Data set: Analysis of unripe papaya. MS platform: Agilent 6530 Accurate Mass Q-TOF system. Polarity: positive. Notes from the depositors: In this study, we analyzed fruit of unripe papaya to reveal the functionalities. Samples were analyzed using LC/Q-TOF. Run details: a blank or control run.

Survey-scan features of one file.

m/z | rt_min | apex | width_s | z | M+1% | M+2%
304.294 | 33.91 | 1.2e3 | 2 | - | - | -
287.220 | 33.92 | 2.0e3 | 4 | - | - | -
228.196 | 33.92 | 1.9e3 | 2 | - | - | -
185.093 | 33.92 | 2.3e3 | 3 | - | - | -
279.160 | 33.92 | 1.4e3 | 6 | - | - | -
644.487 | 33.93 | 1.3e3 | 12 | - | - | -
924.015 | 33.94 | 2.1e3 | 19 | - | - | -
407.335 | 33.94 | 1.6e3 | 7 | - | - | -
218.209 | 33.94 | 1.5e3 | 5 | - | - | -
129.018 | 33.95 | 2.2e3 | 6 | - | - | -
274.275 | 33.95 | 1.8e3 | 1 | - | - | -
193.144 | 33.95 | 1.3e3 | 9 | - | - | -
748.035 | 33.95 | 1.3e3 | 2 | - | - | -
640.547 | 33.96 | 2.5e3 | 13 | - | - | -
284.330 | 33.96 | 1.5e3 | 6 | - | - | -
259.153 | 33.96 | 1.4e3 | 5 | - | - | -
449.307 | 33.97 | 1.4e3 | 3 | - | - | -
102.087 | 33.97 | 1.4e3 | 4 | - | - | -
528.414 | 33.98 | 2.4e3 | 3 | - | - | -
427.377 | 33.99 | 1.8e3 | 29 | - | - | -
139.002 | 33.99 | 1.6e3 | 5 | - | - | -
408.314 | 33.99 | 1.8e3 | 12 | - | - | -
273.096 | 33.99 | 1.4e3 | 4 | - | - | -
660.489 | 34.00 | 1.3e3 | 9 | - | - | -
291.252 | 34.00 | 1.3e3 | 13 | - | - | -
289.241 | 34.02 | 1.7e3 | 3 | - | - | -
289.237 | 34.03 | 1.9e3 | 5 | - | - | -
341.265 | 34.05 | 1.3e3 | 2 | - | - | -
279.162 | 34.05 | 1.2e3 | 4 | - | - | -
438.376 | 34.05 | 1.9e3 | 18 | - | - | -
506.367 | 34.06 | 1.3e3 | 9 | - | - | -
820.499 | 34.06 | 1.3e3 | 7 | - | - | -
218.210 | 34.06 | 1.3e3 | 2 | - | - | -
640.560 | 34.07 | 1.6e3 | 4 | - | - | -
185.095 | 34.07 | 1.9e3 | 9 | - | - | -
864.525 | 34.07 | 1.5e3 | 13 | - | - | -
102.087 | 34.07 | 1.4e3 | 3 | - | - | -
320.287 | 34.07 | 1.3e3 | 7 | - | - | -
335.279 | 34.07 | 1.2e3 | 9 | - | - | -
337.314 | 34.08 | 2.4e3 | 7 | - | - | -
341.268 | 34.08 | 1.7e3 | 5 | - | - | -
750.561 | 34.09 | 1.7e3 | 5 | 1 | 51 | -
304.293 | 34.09 | 1.4e3 | 1 | - | - | -
596.513 | 34.10 | 1.5e3 | 1 | - | - | -
308.278 | 34.10 | 1.3e3 | 14 | - | - | -
408.309 | 34.10 | 1.9e3 | 5 | - | - | -
640.548 | 34.10 | 1.7e3 | 3 | - | - | -
297.241 | 34.11 | 1.2e3 | 6 | - | - | -
102.086 | 34.12 | 1.2e3 | 2 | - | - | -
69.070 | 34.13 | 1.3e3 | 5 | - | - | -
287.221 | 34.13 | 2.4e3 | 6 | - | - | -
369.427 | 34.14 | 2.3e3 | 22 | - | - | -
391.284 | 34.14 | 2.2e3 | 63 | - | - | -
279.163 | 34.14 | 1.7e3 | 2 | - | - | -
308.285 | 34.14 | 1.3e3 | 3 | - | - | -
297.239 | 34.15 | 1.9e3 | 4 | - | - | -
304.292 | 34.15 | 1.6e3 | 3 | - | - | -
300.289 | 34.15 | 2.4e3 | 7 | - | - | -
506.364 | 34.16 | 1.3e3 | 4 | - | - | -
149.024 | 34.17 | 1.5e3 | 6 | - | - | -
556.440 | 34.17 | 1.4e3 | 15 | - | - | -
279.159 | 34.17 | 1.7e3 | 9 | - | - | -
438.376 | 34.17 | 1.6e3 | 20 | - | - | -
408.313 | 34.17 | 1.5e3 | 1 | - | - | -
820.501 | 34.17 | 1.4e3 | 5 | - | - | -
158.964 | 34.18 | 1.7e3 | 21 | - | - | -
284.330 | 34.19 | 1.7e3 | 25 | - | - | -
193.144 | 34.19 | 1.3e3 | 12 | - | - | -
185.093 | 34.20 | 1.7e3 | 6 | - | - | -
274.273 | 34.20 | 1.9e3 | 16 | - | - | -
694.141 | 34.20 | 1.8e3 | 21 | - | - | -
163.130 | 34.20 | 1.8e3 | 46 | - | - | -
144.981 | 34.20 | 1.7e3 | 42 | - | - | -
660.488 | 34.20 | 1.4e3 | 21 | - | - | -
748.037 | 34.22 | 1.6e3 | 18 | - | - | -
279.161 | 34.22 | 1.3e3 | 2 | - | - | -
616.462 | 34.22 | 2.0e3 | 86 | - | - | -
149.024 | 34.24 | 1.5e3 | 3 | - | - | -
394.348 | 34.24 | 1.3e3 | 4 | - | - | -
158.151 | 34.25 | 1.4e3 | 2 | - | - | -
103.956 | 34.26 | 2.5e3 | 173 | - | - | -
246.241 | 34.26 | 1.4e3 | 22 | - | - | -
924.012 | 34.28 | 2.2e3 | 4 | - | - | -
185.098 | 34.28 | 1.6e3 | 3 | - | - | -
193.144 | 34.28 | 1.2e3 | 13 | - | - | -
408.310 | 34.29 | 2.1e3 | 7 | - | - | -
226.180 | 34.29 | 1.2e3 | 1 | - | - | -
102.089 | 34.29 | 1.6e3 | 5 | - | - | -
640.575 | 34.30 | 1.7e3 | 13 | - | - | -
279.159 | 34.30 | 1.5e3 | 4 | - | - | -
199.168 | 34.31 | 1.3e3 | 9 | - | - | -
228.198 | 34.32 | 1.7e3 | 2 | - | - | -
149.025 | 34.32 | 1.4e3 | 4 | - | - | -
274.273 | 34.32 | 2.0e3 | 15 | - | - | -
408.314 | 34.32 | 1.6e3 | 3 | - | - | -
185.094 | 34.33 | 2.4e3 | 4 | - | - | -
394.351 | 34.33 | 1.3e3 | 8 | - | - | -
408.308 | 34.34 | 2.0e3 | 3 | - | - | -
512.414 | 34.35 | 1.8e3 | 12 | - | - | -
102.083 | 34.35 | 1.3e3 | 4 | - | - | -
